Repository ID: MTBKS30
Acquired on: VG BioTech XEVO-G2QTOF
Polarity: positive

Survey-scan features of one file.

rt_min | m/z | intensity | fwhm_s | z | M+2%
6.83 | 456.282 | 2.2e2 | 3 | - | -
6.83 | 277.215 | 2.0e2 | 9 | - | -
6.83 | 419.253 | 2.0e2 | 2 | - | -
6.83 | 137.096 | 1.4e2 | 2 | - | -
6.84 | 511.244 | 3.4e2 | 2 | - | -
6.84 | 518.363 | 2.0e2 | 2 | - | -
6.84 | 646.344 | 3.4e2 | 4 | - | -
6.84 | 295.202 | 1.7e2 | 3 | - | -
6.84 | 156.991 | 1.5e2 | 13 | - | -
6.84 | 277.208 | 1.5e2 | 1 | - | -
6.85 | 527.243 | 1.9e2 | 6 | - | -
6.86 | 195.992 | 1.3e2 | 12 | - | -
6.86 | 751.404 | 1.2e2 | 5 | - | -
6.90 | 281.153 | 3.2e2 | 7 | - | -
6.90 | 509.242 | 2.5e2 | 5 | - | -
6.90 | 107.087 | 2.2e2 | 5 | - | -
6.90 | 471.250 | 2.2e2 | 7 | - | -
6.90 | 509.259 | 2.0e2 | 6 | - | -
6.90 | 471.286 | 2.0e2 | 7 | - | -
6.90 | 151.076 | 1.3e2 | 5 | - | -
6.92 | 283.620 | 4.0e2 | 7 | - | -
6.92 | 397.215 | 1.2e2 | 5 | - | -
6.94 | 1019.609 | 2.0e2 | 7 | - | -
6.95 | 530.324 | 2.8e2 | 7 | - | -
6.96 | 487.272 | 1.7e2 | 4 | - | -
6.97 | 186.980 | 1.7e2 | 7 | - | -
6.97 | 211.173 | 1.7e2 | 7 | - | -
6.97 | 163.039 | 1.6e2 | 3 | - | -
6.97 | 141.981 | 1.5e2 | 9 | - | -
6.97 | 199.986 | 1.3e2 | 8 | - | -
6.98 | 532.342 | 2.9e2 | 1 | - | -
6.98 | 128.950 | 1.8e2 | 17 | - | -
6.98 | 111.522 | 2.6e2 | 2 | - | -
6.98 | 148.060 | 1.8e2 | 6 | - | -
7.00 | 293.206 | 1.7e2 | 4 | - | -
7.00 | 183.139 | 1.6e2 | 16 | - | -
7.00 | 455.291 | 1.3e2 | 3 | - | -
7.00 | 110.019 | 3.3e2 | 3 | - | -
7.00 | 147.115 | 1.4e2 | 8 | - | -
7.00 | 149.133 | 1.4e2 | 4 | - | -
7.00 | 211.168 | 1.2e2 | 2 | - | -
7.01 | 453.264 | 2.4e2 | 4 | 1 | -
7.01 | 224.169 | 2.1e2 | 1 | - | -
7.01 | 295.228 | 1.4e2 | 5 | - | -
7.01 | 436.258 | 2.8e2 | 3 | - | -
7.01 | 163.041 | 1.9e2 | 5 | - | -
7.01 | 509.228 | 3.5e2 | 4 | - | -
7.01 | 488.297 | 2.6e2 | 4 | - | -
7.01 | 417.241 | 1.6e2 | 5 | - | -
7.01 | 154.992 | 1.3e2 | 4 | - | -
7.04 | 516.327 | 3.4e2 | 4 | - | -
7.04 | 517.344 | 2.1e2 | 3 | - | -
7.04 | 186.985 | 1.7e2 | 4 | - | -
7.04 | 293.211 | 1.5e2 | 3 | - | -
7.04 | 188.956 | 1.2e2 | 3 | - | -
7.06 | 139.988 | 3.1e2 | 5 | - | -
7.06 | 295.224 | 1.4e2 | 3 | - | -
7.06 | 142.122 | 1.3e2 | 4 | - | -
7.06 | 147.120 | 1.8e2 | 2 | - | -
7.07 | 365.142 | 1.6e2 | 2 | - | -
7.07 | 90.505 | 3.3e2 | 7 | - | -
7.07 | 111.520 | 3.0e2 | 1 | - | -
7.07 | 169.977 | 2.2e2 | 5 | - | -
7.07 | 128.948 | 1.7e2 | 5 | - | -
7.07 | 267.194 | 1.4e2 | 2 | - | -
7.08 | 214.089 | 3.9e2 | 2 | - | -
7.08 | 149.129 | 1.2e2 | 2 | - | -
7.09 | 130.050 | 1.7e2 | 2 | - | -
7.09 | 184.984 | 4.0e2 | 3 | - | -
7.09 | 295.220 | 1.4e2 | 3 | - | -
7.09 | 163.037 | 1.9e2 | 4 | - | -
7.09 | 149.930 | 1.4e2 | 1 | - | -
7.09 | 140.992 | 1.2e2 | 2 | - | -
7.10 | 113.016 | 1.8e2 | 4 | - | -
7.10 | 199.986 | 1.6e2 | 2 | - | -
7.11 | 139.987 | 3.2e2 | 2 | - | -
7.11 | 293.209 | 1.6e2 | 1 | - | -
7.11 | 190.955 | 1.4e2 | 4 | - | -
7.11 | 142.124 | 1.3e2 | 2 | - | -
7.11 | 285.185 | 3.3e2 | 3 | - | -
7.11 | 223.991 | 1.9e2 | 1 | - | -
7.11 | 158.002 | 1.8e2 | 6 | - | -
7.11 | 199.168 | 1.8e2 | 2 | - | -
7.11 | 131.532 | 1.5e2 | 3 | - | -
7.11 | 176.090 | 1.3e2 | 2 | - | -
7.11 | 167.141 | 2.1e2 | 2 | - | -
7.11 | 128.954 | 1.5e2 | 2 | - | -
7.11 | 267.171 | 1.4e2 | 5 | - | -
7.11 | 153.129 | 1.3e2 | 3 | - | -
7.12 | 169.979 | 2.8e2 | 3 | - | -
7.12 | 255.161 | 1.6e2 | 4 | - | -
7.12 | 169.081 | 1.6e2 | 2 | - | -
7.13 | 188.956 | 2.1e2 | 2 | - | -
7.13 | 163.043 | 1.9e2 | 1 | - | -
7.13 | 147.930 | 1.8e2 | 2 | - | -
7.13 | 141.984 | 1.7e2 | 3 | - | -
7.14 | 223.987 | 1.7e2 | 2 | - | -
7.14 | 199.173 | 1.6e2 | 3 | - | -
7.14 | 171.991 | 1.3e2 | 2 | - | -
7.14 | 195.992 | 1.9e2 | 3 | - | -
